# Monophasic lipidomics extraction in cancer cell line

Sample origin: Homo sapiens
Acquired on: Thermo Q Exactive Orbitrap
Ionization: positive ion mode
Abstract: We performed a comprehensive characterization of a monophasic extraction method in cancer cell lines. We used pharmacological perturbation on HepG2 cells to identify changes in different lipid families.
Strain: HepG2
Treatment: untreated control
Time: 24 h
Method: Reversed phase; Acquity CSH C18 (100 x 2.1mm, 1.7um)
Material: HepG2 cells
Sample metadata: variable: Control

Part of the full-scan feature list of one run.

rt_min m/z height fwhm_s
11.80 872.7114 4.8e5 5
11.80 616.7693 4.3e5 24
11.80 742.7439 3.1e5 24
11.81 502.8258 7.7e5 24
11.81 622.7850 5.9e5 24
11.81 496.8075 4.8e5 25
11.81 720.7626 3.1e5 22
11.81 658.6117 3.1e6 4
11.81 819.6274 2.7e5 4
11.82 737.7507 3.7e6 4
11.82 814.6720 2.2e6 3
11.82 883.7415 5.2e5 4
11.82 796.6375 3.5e5 4
11.82 680.6676 3.3e5 3
11.82 778.5680 3.3e5 3
11.82 826.7142 3.1e5 4
11.82 897.7574 2.7e5 4
11.82 882.7349 2.6e5 4
11.82 767.7613 2.6e5 4
11.82 709.7191 2.1e5 4
11.83 666.6409 8.2e5 4
11.83 898.7261 2.7e5 7
11.87 846.6966 3.2e5 6
11.90 664.6620 8.7e5 5
11.93 843.7341 4.2e5 6
11.93 676.6621 3.1e5 7
11.93 639.6498 2.4e5 4
11.95 668.6207 3.7e5 6
11.95 673.5758 3.1e5 6
11.95 846.2947 2.8e5 4
11.96 647.5603 3.5e5 5
11.97 642.6050 2.6e5 4
11.98 694.6363 2.7e5 6
12.00 794.7404 6.4e5 5
12.00 808.7560 2.9e5 5
12.01 664.6619 7.9e5 5
12.01 768.7250 6.6e5 5
12.01 724.6624 4.3e5 5
12.01 698.6463 3.5e5 5
12.01 782.7404 3.0e5 5
